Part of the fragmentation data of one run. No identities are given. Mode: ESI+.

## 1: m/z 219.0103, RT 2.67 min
97.0059 10
99.0053 12
122.0183 6
122.9859 11
125.9758 8
135.9723 6
140.9961 27
143.9354 6
143.9836 53
145.9788 27
153.9822 6
155.9731 6
158.9570 22
159.0069 100
160.0094 7
161.1287 6
168.9486 9
219.0090 12

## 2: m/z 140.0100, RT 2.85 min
74.0443 13
78.9571 19
78.9916 55
88.9944 32
90.9919 19
96.0281 16
97.0076 100
99.0015 81
101.0078 13
106.9920 18
107.0110 13
108.9981 19
110.0090 47
115.0186 18
117.0166 23
119.0142 55
124.9627 26
126.9805 14

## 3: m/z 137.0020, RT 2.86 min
72.9405 6
77.9872 29
78.9892 7
86.0042 44
86.9928 100
95.0091 85
95.9110 4
95.9983 82
97.0031 6
100.9858 5
104.0136 48
107.0023 6
107.9920 6
108.0081 7
108.9948 5
116.0068 10
116.9959 8
125.0106 20

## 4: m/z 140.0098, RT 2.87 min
78.9968 41
79.0192 11
88.0011 13
91.9242 11
95.9990 14
97.0090 94
97.9940 10
99.0035 100
101.9914 8
107.9660 9
109.9426 6
109.9809 9
110.0094 12
117.0150 8
120.9890 20
124.9655 46
130.0087 10

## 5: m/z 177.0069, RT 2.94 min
77.9900 6
86.0031 26
86.9970 13
87.9975 8
95.0090 100
96.0068 30
97.0060 8
104.0146 53
105.0143 13
108.9970 5
116.0062 17
117.0041 26
118.0011 8
125.0101 15
126.0104 10
146.0073 9
147.0070 9

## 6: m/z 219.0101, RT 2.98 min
79.0207 6
89.9983 7
97.0055 8
98.9995 6
108.9930 8
122.9836 6
125.9697 5
140.9970 28
143.9326 13
143.9838 39
145.9742 5
156.9740 5
158.9518 16
159.0077 100
177.0295 5
201.0095 6
205.9895 7
219.0100 20

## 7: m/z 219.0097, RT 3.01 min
98.0042 4
134.9579 5
140.9955 11
143.9297 8
143.9855 37
144.9657 5
159.0080 100
200.9968 4

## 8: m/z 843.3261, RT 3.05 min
73.0290 20
85.0268 34
97.0273 31
111.0444 25
115.0383 27
133.0502 23
145.0505 19
189.0095 21
189.0724 22
237.0310 22
279.0395 34
377.0393 81
395.0530 54
509.0850 30
527.0974 35
804.3365 100
804.8365 72
805.3444 25

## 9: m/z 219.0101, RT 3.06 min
122.9836 4
140.9956 29
143.9285 5
143.9835 46
153.9310 7
158.9597 9
159.0070 100
161.9937 6
201.0033 4
219.0094 23

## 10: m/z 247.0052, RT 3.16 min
90.9037 31
108.9152 8
125.0017 20
126.9249 12
140.9791 7
140.9963 18
143.0110 46
143.9844 31
153.8929 36
159.0071 97
161.0136 5
168.9171 38
168.9937 38
171.9049 44
186.9271 72
187.0028 100
189.9149 13
204.9383 8

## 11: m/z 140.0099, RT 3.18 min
75.9505 7
77.0198 9
78.9979 30
86.9933 10
88.9947 9
90.9864 7
97.0070 84
99.0037 100
102.9953 8
104.9877 11
108.9874 8
110.0086 17
119.0006 9
122.9668 6
124.9656 10
124.9984 18

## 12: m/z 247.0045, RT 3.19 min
87.9072 4
90.9028 36
99.0049 8
109.9772 8
125.0011 18
135.9272 4
140.9962 24
143.0110 32
143.9820 25
153.8962 26
159.0068 100
168.9170 33
168.9929 18
171.9040 42
186.9294 64
187.0028 48
189.9142 10
204.9371 7

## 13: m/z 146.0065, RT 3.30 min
70.9586 10
72.9337 18
77.9878 15
85.9441 11
86.0045 22
86.9919 42
90.9476 23
95.0091 100
95.9957 25
104.0115 23
109.9522 12
116.0056 9
118.9239 10
120.9885 14
122.0290 12
126.9777 8
134.9190 28
138.9468 8

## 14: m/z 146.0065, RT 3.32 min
70.9572 8
78.9835 5
86.0048 20
86.9931 59
87.9990 12
89.9448 8
90.9479 18
92.0821 6
95.0089 100
95.9997 43
100.9406 10
104.0129 67
107.9272 5
109.9860 7
116.0874 8
117.0030 7
125.0136 6
134.9200 12

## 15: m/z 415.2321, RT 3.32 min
73.0642 14
85.0592 19
95.0840 15
97.0287 42
107.0852 16
109.0274 33
127.0391 92
133.1008 20
135.1192 26
145.1011 13
147.1161 14
159.1172 19
161.1336 39
173.1297 12
199.1503 15
211.0996 23
255.2105 86
273.2238 100

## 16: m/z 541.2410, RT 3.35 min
125.0968 19
201.0084 13
219.0173 26
237.0298 71
255.0369 10
255.2133 31
261.0286 13
279.0403 81
280.0410 9
390.2025 10
393.0740 10
399.2074 42
405.0718 13
463.2300 100
463.7311 45
464.2323 14
472.2361 21
502.2385 11

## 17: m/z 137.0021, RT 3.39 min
76.9986 9
77.9882 24
79.0212 5
86.0032 42
86.9931 65
87.9273 8
95.0095 100
95.9993 73
96.9981 4
103.9908 7
104.0157 40
107.9870 4
116.0062 13
125.0119 9

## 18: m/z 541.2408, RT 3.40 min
98.9759 13
145.1020 7
201.0084 18
219.0187 15
237.0286 61
255.0420 8
255.2130 19
261.0269 7
279.0413 34
390.1994 11
391.1718 12
393.0746 8
399.2051 21
399.7070 20
463.2297 100
463.7333 43
464.2314 11
521.2808 8

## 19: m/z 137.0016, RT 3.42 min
77.9856 21
78.9878 4
80.0074 4
86.0036 21
86.9931 86
95.0095 100
95.0824 4
95.9757 7
95.9992 76
96.9794 6
97.0048 10
102.9521 4
104.0147 38
107.0110 6
107.9905 5
116.0053 27
116.9940 6
125.0120 9

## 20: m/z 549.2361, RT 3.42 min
97.0654 9
145.1014 8
147.1156 9
158.9963 12
161.0157 7
171.0019 7
219.0131 10
234.9897 16
237.0319 26
255.2096 15
277.0031 33
279.0397 21
398.1846 13
399.1713 33
399.6751 8
471.2288 100
471.7333 40
472.2311 18

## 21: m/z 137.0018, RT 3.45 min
74.0109 9
77.9899 32
86.0044 49
86.0841 6
86.9925 44
91.0385 5
93.8727 7
95.0083 100
95.9990 88
98.9718 8
99.0067 10
102.9512 6
103.9975 6
104.0150 37
105.9376 5
107.0032 6
116.0051 8

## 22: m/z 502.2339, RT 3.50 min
71.0481 19
98.9746 82
159.1183 21
201.0079 31
213.0103 46
219.0193 40
225.0290 20
237.0309 87
238.0314 21
238.9842 36
279.0374 82
318.6868 25
327.1344 23
381.1928 23
399.2072 100
405.0771 28
463.2292 85
463.7189 31

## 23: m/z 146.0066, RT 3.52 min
77.9853 10
86.9933 100
87.9295 15
95.0071 70
95.9998 30
97.0007 32
98.9678 10
104.0152 45
105.9198 18
108.9188 13
108.9539 11
113.0241 19
116.9787 11
116.9953 22
117.9797 11
125.0098 52
134.9198 32
135.9224 18

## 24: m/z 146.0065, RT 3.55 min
70.9560 33
77.9891 15
86.0054 35
86.9916 28
90.9482 11
95.0105 100
96.0005 18
102.9560 14
104.0149 46
106.9226 11
108.9587 8
116.0054 11
116.9037 8
116.9822 9
118.8974 7
126.9033 7
134.9188 7
136.9254 6

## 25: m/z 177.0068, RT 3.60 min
76.9977 5
86.0032 25
86.9934 12
87.9977 5
95.0090 100
96.0050 24
97.0035 8
104.0145 47
105.0132 14
108.9954 4
116.0058 26
117.0037 22
118.0009 6
118.9964 4
125.0119 5
126.0117 13
146.0088 6
147.0073 9

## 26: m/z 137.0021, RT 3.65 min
77.9879 22
78.0096 4
84.0419 7
86.0042 41
86.9928 93
95.0093 93
95.9993 100
97.0057 14
102.9549 5
103.9898 4
104.0147 56
107.9899 9
108.0110 6
116.0054 13

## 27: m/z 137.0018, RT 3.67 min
77.9871 17
86.0043 10
86.9934 88
87.9987 6
95.0093 100
95.9988 95
98.8928 4
104.0157 36
105.0079 11
108.0119 5
116.0055 13

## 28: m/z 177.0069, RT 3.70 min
76.9990 5
77.9961 5
86.0032 22
86.9948 10
87.9954 6
95.0091 100
96.0054 36
97.0059 10
104.0144 43
105.0146 4
107.0027 6
108.9918 6
116.0054 22
117.0052 18
118.0003 16
125.0096 17
126.0092 8
147.0027 4

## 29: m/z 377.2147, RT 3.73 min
79.0203 100
115.0759 7
131.0764 6
143.0761 7
155.0867 4
155.1846 4
159.1194 5
165.0947 5
168.0925 7
185.1369 5
197.1317 5
253.1941 12
254.1896 5
299.1956 10
315.2716 4
340.1844 5
377.2127 5

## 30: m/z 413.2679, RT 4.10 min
119.0838 16
131.0847 14
143.0871 25
145.1029 17
157.1006 21
159.1171 22
169.0955 10
181.0972 13
197.1339 19
211.1487 22
225.1631 24
251.1850 18
277.1980 10
295.2079 48
296.2062 13
313.2155 100
314.2232 24
353.1980 13

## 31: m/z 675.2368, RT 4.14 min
105.0330 86
135.0798 26
143.0867 20
147.0052 19
147.0810 17
161.1016 16
173.0960 16
183.0830 16
219.1376 44
229.0982 16
229.1263 22
247.1409 17
295.1512 23
432.1894 16
511.2092 31
553.2062 100
554.2060 35
589.2622 19

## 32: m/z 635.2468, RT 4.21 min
95.0476 6
105.0091 5
105.0337 100
106.0359 4
143.0870 11
173.0972 7
185.1334 6
201.1299 5
211.1156 6
229.1209 12
231.1379 6
247.1343 5

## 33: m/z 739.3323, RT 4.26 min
97.0615 11
105.0333 100
106.0346 11
107.0887 14
119.0511 17
138.0658 10
143.0866 12
149.0977 10
171.0833 11
173.0090 9
201.1287 28
211.1147 12
229.1221 33
231.1393 14
247.1351 9
248.1333 10
289.1467 17
307.1474 16

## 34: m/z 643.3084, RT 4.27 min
105.0331 100
119.0458 18
135.1158 9
153.0020 10
156.9982 14
159.0839 9
170.0912 11
173.1317 14
184.1280 17
229.1266 12
243.0692 9
259.2576 10
289.1378 16
307.1556 12
359.1902 14
437.2146 9
438.0518 11
479.7747 9

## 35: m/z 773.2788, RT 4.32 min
79.0201 22
105.0328 100
106.0371 7
143.0848 8
159.0813 14
171.0757 9
189.0912 6
201.1279 22
211.1076 9
217.1218 7
219.1375 8
229.1223 20
247.1441 6
271.1317 8
307.1584 6
331.1556 10
367.1726 7
393.1768 6

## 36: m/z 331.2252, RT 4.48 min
91.0547 22
107.0850 4
109.1053 9
120.0141 7
120.9243 5
149.0244 20
149.0600 7
152.9536 8
153.0972 11
154.9624 4
158.9527 10
207.1291 8
214.8743 10
240.2680 11
255.2173 17
274.8942 10
313.1416 8
331.2240 100

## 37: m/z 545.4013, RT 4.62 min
95.0847 1
96.0857 1
107.0833 2
108.0258 1
112.0751 1
116.9920 1
133.0662 1
137.1323 2
159.1225 1
191.1775 1
268.9630 1
294.9063 1
309.1318 1
369.3418 1
432.3674 1
528.4826 2
542.4422 1
545.4047 100

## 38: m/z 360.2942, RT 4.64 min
79.0201 100
79.0550 5
83.0847 9
112.1207 8
149.1381 7
156.1449 5
158.9399 8
170.9672 5
229.0089 5
247.2447 6
252.8734 7
265.2517 13
272.8824 8
282.2791 37
290.8925 6
298.8877 5
299.8797 10
300.8759 7

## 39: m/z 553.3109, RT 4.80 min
79.0203 4
147.1180 4
225.0437 5
251.0469 100
252.0507 11
307.1104 45
308.1143 6
363.1227 6
363.1742 91
364.1764 22
419.2364 62
420.2379 12
475.2977 29
476.3021 12

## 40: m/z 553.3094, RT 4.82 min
79.0182 4
225.0418 5
251.0121 7
251.0468 100
252.0526 11
253.0602 4
307.1099 55
308.1159 9
363.1347 5
363.1734 83
364.1754 16
419.2355 54
420.2428 13
475.2980 30
476.2982 8

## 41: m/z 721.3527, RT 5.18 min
107.9683 1
119.0810 1
181.0610 1
234.0374 1
243.8607 1
328.8887 1
344.2426 1
349.2404 1
381.3205 1
398.7833 1
523.2579 1
559.1166 1
561.2678 2
587.2867 2
600.2361 1
604.1752 1
719.5148 1
721.3618 100

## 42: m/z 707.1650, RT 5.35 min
167.0529 1
225.0509 1
285.0087 1
286.0089 1
287.0033 1
300.0661 1
301.0646 1
302.0517 1
356.0724 1
357.0724 1
358.0707 1
361.0250 1
373.1008 1
423.0052 1
707.1723 100

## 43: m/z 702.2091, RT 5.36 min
73.0465 14
91.0570 20
167.0552 26
223.0638 44
225.0429 81
226.0433 15
285.0092 54
297.0839 20
299.0624 88
300.0645 18
355.0708 100
356.0712 21
359.0307 38
371.1030 55
372.1043 18
429.0903 36
430.0925 14
445.1230 21

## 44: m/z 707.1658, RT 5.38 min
169.0343 1
169.0689 2
269.8655 2
287.0093 2
288.0127 2
301.0612 2
358.0647 2
361.0336 3
371.0717 1
371.1831 2
372.1859 2
374.9765 2
381.0289 2
547.4227 1
627.2098 2
659.5800 2
691.9618 2
707.1727 100

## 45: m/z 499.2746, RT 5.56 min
79.0525 3
80.9419 3
90.9756 5
91.9808 3
117.9583 2
119.9585 2
135.9668 2
152.9498 3
155.0201 3
170.0924 2
211.0954 2
226.9535 2
231.0446 4
284.8174 5
396.1744 4
421.3414 4
451.2873 3
499.2746 100

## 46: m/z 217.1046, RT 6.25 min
80.9425 9
91.0413 10
98.8955 9
153.9379 11
158.0816 13
175.9123 6
217.1041 100

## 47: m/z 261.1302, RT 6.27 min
74.9326 5
79.0212 5
91.0521 13
123.0420 6
127.9281 6
130.0770 6
135.0085 8
143.0854 5
145.0607 5
154.9400 7
154.9777 8
157.0740 8
170.9911 11
189.0949 7
194.0122 8
206.1230 6
210.8775 8
261.1331 100

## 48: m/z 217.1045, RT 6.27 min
80.9492 18
135.9282 7
158.9529 9
169.9205 8
171.9455 7
176.1171 11
217.1032 100

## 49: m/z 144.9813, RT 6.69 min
98.9545 11
121.9660 100
123.9692 5
131.9614 20

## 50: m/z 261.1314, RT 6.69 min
92.9465 5
107.0463 5
107.9659 11
122.9223 4
123.9304 4
140.9528 8
145.0681 6
149.0844 3
156.9808 4
164.1071 4
170.9922 15
172.9963 4
193.9258 4
194.0138 9
202.8751 5
206.1137 4
251.9127 4
261.1319 100

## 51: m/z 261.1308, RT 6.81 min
73.9280 4
84.0404 4
91.0514 4
99.0448 4
107.0496 6
115.9668 7
122.9376 3
129.0690 4
132.0596 7
146.9806 3
170.9952 21
180.9898 3
184.9387 4
194.0099 9
210.8821 11
238.0103 3
251.9119 4
261.1309 100

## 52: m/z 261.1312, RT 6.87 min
79.0206 9
79.0545 4
105.0311 4
126.9683 7
131.0447 4
133.0998 4
150.9274 4
152.9536 8
152.9861 4
161.1019 10
170.9974 6
175.1100 5
178.9953 4
187.9421 4
206.1172 6
233.8928 5
246.8987 5
261.1306 100

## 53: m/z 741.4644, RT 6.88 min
147.1163 4
327.0821 21
383.1432 29
384.1485 7
439.2035 64
440.2063 11
495.2699 96
496.2740 25
497.2743 5
551.3304 52
552.3333 17
607.3953 67
608.3972 19
663.4572 100
664.4650 30
685.4374 9

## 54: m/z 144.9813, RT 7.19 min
98.9524 10
121.9271 6
121.9663 100
131.9657 12

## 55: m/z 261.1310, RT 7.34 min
72.9703 6
97.0902 9
124.1046 5
128.0647 5
149.0819 4
152.9856 5
154.9439 5
163.0838 4
170.9950 9
175.1572 5
177.0108 6
194.0085 13
210.8580 4
228.0728 8
228.8943 4
238.8840 4
245.1577 4
261.1328 100

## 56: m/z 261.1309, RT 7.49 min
92.9539 8
104.9095 3
105.0462 3
105.0709 16
107.9657 3
145.0678 4
154.9435 3
157.0945 5
161.0886 6
164.0817 3
189.0850 3
204.1040 3
206.1248 2
217.1283 4
217.1566 3
220.1792 2
245.1566 3
261.1328 100

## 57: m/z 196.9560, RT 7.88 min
90.9478 24
101.9226 13
119.9328 32
121.9129 15
129.9362 21
134.9361 13
134.9558 100
136.9528 19
137.9280 16
137.9720 14
138.9516 15
141.9202 19
150.9542 18
152.9660 49
154.9521 30
155.9514 20
156.9365 18
168.9238 13

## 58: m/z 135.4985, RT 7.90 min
72.9378 34
76.9981 26
77.9885 36
86.0042 22
86.9930 38
87.9945 6
88.9142 6
90.9467 100
94.9092 5
95.0099 64
95.9998 61
100.9402 11
104.0158 48
104.9998 10
108.9588 13
116.9195 8
120.9391 6
125.0125 8

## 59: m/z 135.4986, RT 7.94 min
72.9914 7
77.9462 7
77.9855 13
86.0039 31
86.9913 54
87.9853 13
88.9138 7
90.9471 83
95.0090 100
95.9988 74
97.0063 14
100.9405 7
104.0129 35
108.9631 19
109.9861 8
116.9105 11
117.9175 8
122.9436 10

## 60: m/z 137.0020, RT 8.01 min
77.9885 22
79.0224 4
86.0030 31
86.9927 81
87.9993 8
95.0088 100
95.9982 83
97.0045 7
102.9509 6
104.0140 37
107.0005 5
116.0054 28
125.0110 7

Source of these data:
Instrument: Maxis II HD Bruker q-TOF
Preparation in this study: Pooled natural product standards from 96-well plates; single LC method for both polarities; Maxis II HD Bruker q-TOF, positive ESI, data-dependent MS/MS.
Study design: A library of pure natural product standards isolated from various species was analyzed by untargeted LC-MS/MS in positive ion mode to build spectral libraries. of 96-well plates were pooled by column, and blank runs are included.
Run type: standard
Title: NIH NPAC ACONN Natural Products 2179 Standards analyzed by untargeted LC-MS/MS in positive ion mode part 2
